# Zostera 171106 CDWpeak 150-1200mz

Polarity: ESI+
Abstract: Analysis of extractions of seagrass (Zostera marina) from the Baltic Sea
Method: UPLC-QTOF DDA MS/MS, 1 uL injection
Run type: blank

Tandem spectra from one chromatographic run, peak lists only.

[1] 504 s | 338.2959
177.162 26
205.206 21
268.266 27
297.234 28
298.246 22
298.266 33
301.076 999
301.147 40
303.302 110
304.313 46
321.314 108
321.326 54
322.318 34

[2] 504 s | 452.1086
153.125 214
167.112 131
177.019 215
189.042 150
191.037 983
192.042 184
195.176 180
219.216 231
237.215 277
240.176 151
246.097 162
281.143 147
285.250 168
289.151 578
290.157 154
291.149 149
333.163 207
355.161 141
369.107 524
371.150 146
371.167 352
413.268 999

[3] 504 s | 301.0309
159.120 241
185.117 439
192.093 223
212.932 259
217.881 607
217.887 292
219.879 319
232.090 307
240.227 217
246.071 235
257.104 313
259.283 217
261.175 265
261.190 476
262.195 229
282.260 223
282.272 308
286.207 441
286.222 999
286.236 247
287.229 247

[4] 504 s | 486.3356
175.020 120
189.043 561
218.190 47
263.158 55
287.153 556
287.168 89
297.227 70
328.184 125
364.112 101
366.107 478
367.110 999
404.154 52
405.875 64
406.132 82
407.136 581
407.714 59
408.114 175
408.136 302
449.120 50
449.137 81
450.420 188
451.419 54

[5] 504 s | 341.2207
240.231 80
240.244 25
301.075 999
301.141 34
302.078 197
303.084 31

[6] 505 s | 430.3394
311.294 999
312.300 122
349.133 98

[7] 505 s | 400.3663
283.264 156
284.267 24
338.383 26
352.395 57
364.395 86
382.404 999
383.408 215
384.411 27

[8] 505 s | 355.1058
172.113 234
175.131 161
254.867 519
254.878 397
255.865 394
270.288 230
272.874 510
272.886 431
273.120 355
273.879 356
276.136 198
295.899 165
296.896 181
313.211 999
315.186 564
315.202 272
315.239 211
317.198 280
317.207 697
317.248 195
318.180 268
340.161 226

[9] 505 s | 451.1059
169.049 290
175.027 193
177.017 142
177.025 241
189.042 373
190.039 196
191.037 999
191.050 176
191.180 140
193.034 232
209.187 151
219.209 358
237.220 179
285.248 186
287.149 152
288.147 182
289.148 822
368.113 176
369.104 666
370.112 165
371.164 483
409.240 150

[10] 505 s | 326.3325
215.893 69
243.884 999
244.885 129
245.880 279
284.300 62
285.101 137

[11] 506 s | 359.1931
211.965 165
319.221 260
321.158 159
343.222 999
343.244 396
344.227 178

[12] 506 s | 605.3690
237.246 723
282.277 999
310.314 786
605.364 784

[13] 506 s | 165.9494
165.072 14
165.133 43
165.176 8
165.982 999
166.068 10
166.085 6
166.122 14

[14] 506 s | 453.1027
169.042 365
176.997 224
190.027 216
191.040 362
193.037 345
209.082 341
220.217 233
237.226 375
274.189 224
289.150 362
290.145 276
295.159 560
301.146 243
333.153 423
355.155 858
357.145 336
371.157 890
371.172 999
413.269 503
413.288 633
414.120 276
417.345 354

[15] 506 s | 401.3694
283.264 266
284.267 64
352.396 64
364.394 69
365.396 31
382.404 999
383.408 325
384.415 27

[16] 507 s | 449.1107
161.009 65
173.010 70
175.009 51
175.023 162
175.033 142
177.026 106
183.052 48
189.042 999
190.045 68
191.038 255
219.216 83
237.226 70
255.229 46
287.153 545
288.161 112
289.153 236
290.164 42
367.110 527
368.118 82
369.101 202
371.168 70
409.236 77

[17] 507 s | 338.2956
156.136 24
163.146 35
177.166 33
282.277 23
297.230 57
297.242 83
298.244 21
299.117 20
301.076 999
301.144 65
303.299 94
303.313 80
304.314 25
321.317 157
322.303 21

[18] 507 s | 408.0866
209.072 317
243.078 241
260.138 264
299.264 311
311.172 311
325.138 276
326.153 476
326.166 541
327.084 299
327.155 834
336.075 352
360.290 247
367.143 417
367.223 393
368.390 364
369.399 253
371.125 519
371.146 446
371.162 496
371.181 999
389.208 352
394.402 505

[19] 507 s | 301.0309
184.130 515
205.195 682
217.884 341
219.213 241
219.883 261
219.994 466
231.132 358
236.058 249
243.911 249
247.129 474
258.188 316
259.165 324
261.186 407
263.117 482
264.273 407
282.210 407
283.270 283
284.166 474
284.264 316
285.209 349
286.222 999

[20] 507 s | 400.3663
283.264 273
284.268 33
352.394 57
364.397 71
382.405 999
383.409 222

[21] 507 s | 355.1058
163.130 208
205.170 297
210.087 194
234.886 190
254.865 656
254.876 236
255.071 213
275.103 257
276.288 199
282.981 474
295.898 589
296.308 315
298.157 239
312.290 261
313.219 421
313.913 448
315.186 686
315.230 999
316.203 213
317.212 252
338.384 279
339.240 197

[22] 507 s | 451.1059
177.010 144
177.025 346
183.074 155
189.039 182
190.042 186
191.038 999
193.040 225
219.210 672
220.215 210
237.219 422
288.154 171
289.148 999
290.153 147
368.108 210
369.028 150
369.093 187
369.105 203
371.096 203
371.113 140
371.168 891
409.253 324
413.255 246

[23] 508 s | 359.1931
172.115 999

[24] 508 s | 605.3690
150.996 381
165.126 531
236.239 780
282.270 714
282.284 999
310.316 918
334.220 312
405.228 400
450.361 337
523.123 343

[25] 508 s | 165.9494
165.059 7
165.069 20
165.133 16
165.161 7
165.982 999
166.073 12
166.085 11
166.104 15
166.118 7

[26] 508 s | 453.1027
169.046 225
178.025 138
191.038 167
193.038 318
199.135 141
220.210 202
238.229 194
251.129 158
285.243 232
290.151 236
333.147 378
355.165 213
357.148 371
365.157 158
371.102 208
371.165 999
372.174 284
413.267 676
413.283 154
414.266 489
417.333 180
418.354 180

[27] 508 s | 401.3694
283.264 721
284.256 27
284.270 106
338.383 26
352.397 65
361.243 21
364.400 58
365.403 21
382.404 999
383.408 298
384.413 42

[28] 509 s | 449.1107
153.127 92
175.025 372
177.162 98
181.055 81
189.044 999
191.026 90
191.036 188
191.180 107
203.053 88
219.210 498
237.218 98
237.228 93
287.144 260
287.158 493
288.154 222
289.151 163
367.102 241
367.115 222
368.109 129
369.104 225
371.168 318
392.278 100

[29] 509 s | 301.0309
162.997 112
179.151 140
184.134 140
186.144 116
200.868 120
217.888 237
253.198 210
254.042 116
254.130 136
255.207 122
259.202 293
260.944 164
262.085 201
262.151 152
264.165 112
283.267 573
286.219 999

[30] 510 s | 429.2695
309.280 168
311.295 999
312.298 204

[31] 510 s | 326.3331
215.890 73
243.884 999
244.885 129
245.882 431
246.881 59
285.101 112

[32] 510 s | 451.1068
153.124 338
163.147 334
185.159 248
189.037 273
190.042 233
191.031 280
191.042 287
191.181 334
219.208 342
219.216 302
237.218 828
285.251 229
288.152 263
289.141 327
289.153 303
291.196 243
369.110 233
371.162 999
409.244 452
413.136 510
413.261 725
413.278 360

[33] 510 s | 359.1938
172.118 830
279.024 999

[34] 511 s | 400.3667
157.015 27
185.087 21
283.264 999
284.265 178
296.294 24
311.296 48
315.164 29
352.391 46
352.405 26
359.125 42
359.153 33
364.403 25
365.405 35
382.406 845
383.409 169
383.429 24
384.410 27

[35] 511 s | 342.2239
240.233 80
301.076 999
302.080 165

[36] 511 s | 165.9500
165.048 8
165.069 13
165.082 13
165.129 20
165.983 999
166.091 16
166.101 10
166.122 6

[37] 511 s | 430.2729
310.282 35
311.295 999
312.299 147

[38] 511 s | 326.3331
215.885 101
243.884 999
244.886 140
245.879 383
247.877 41
285.101 61
311.263 51

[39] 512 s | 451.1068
163.151 223
169.049 231
181.157 177
191.034 226
191.047 161
191.177 199
209.193 149
219.212 756
237.225 643
287.708 168
329.194 170
335.223 148
349.223 177
369.112 156
369.183 141
371.150 144
371.169 541
371.185 135
372.183 187
409.242 999
410.236 176
413.264 181

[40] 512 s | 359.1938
172.116 999

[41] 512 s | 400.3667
185.082 54
283.263 999
284.264 103
311.301 40
315.156 30
352.406 29
359.144 24
364.393 37
382.405 470
383.408 97
383.422 26

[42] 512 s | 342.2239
240.232 105
301.076 999
302.080 167

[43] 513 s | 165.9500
153.134 999

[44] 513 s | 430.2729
311.295 999
312.300 151

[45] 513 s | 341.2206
240.230 48
301.074 999
302.080 128

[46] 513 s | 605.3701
605.425 999
605.500 6

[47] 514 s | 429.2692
309.281 184
310.285 29
311.295 999
312.298 146

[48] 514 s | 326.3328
215.892 80
243.884 999
244.884 90
245.881 345
246.884 47
285.104 115

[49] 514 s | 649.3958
264.267 999
284.260 255
310.316 242
323.254 250
355.157 268
369.199 286
568.127 338
599.819 299
614.541 387
614.562 242
632.638 264

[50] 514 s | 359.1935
172.111 999
172.121 753
319.226 305

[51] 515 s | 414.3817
352.399 30
366.412 46
378.411 77
379.411 28
396.421 999
397.425 199
398.431 27

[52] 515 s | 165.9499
150.141 999

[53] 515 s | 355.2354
172.116 368
243.071 207
254.869 305
256.891 326
272.880 385
355.234 999

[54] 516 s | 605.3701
236.232 423
236.246 257
250.248 246
252.235 219
264.274 518
265.180 214
278.286 233
282.278 999
309.331 314
310.312 466
310.327 321
311.323 385
327.353 342
339.690 257
388.149 262
390.258 214
433.251 593
433.275 271
481.746 352
490.287 247
563.513 381
588.456 228

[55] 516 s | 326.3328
215.893 105
243.885 999
244.885 101
245.881 402
246.881 45
285.103 89

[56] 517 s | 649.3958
223.094 318
236.241 401
252.273 589
264.272 999
279.236 350
293.138 630
297.071 413
300.283 445
308.214 312
320.304 273
323.221 254
323.262 388
324.030 324
369.320 299
396.424 871
407.288 286
436.206 305
440.318 547
529.106 369
590.599 299
639.122 280
639.376 273

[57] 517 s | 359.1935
172.115 999
195.123 937

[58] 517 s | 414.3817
366.410 56
378.411 82
396.420 999
397.424 268
398.428 23

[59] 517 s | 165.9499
151.098 999

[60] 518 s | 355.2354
254.866 137
254.878 141
272.875 165
272.887 170
274.892 145
315.195 157
315.228 482
355.239 999
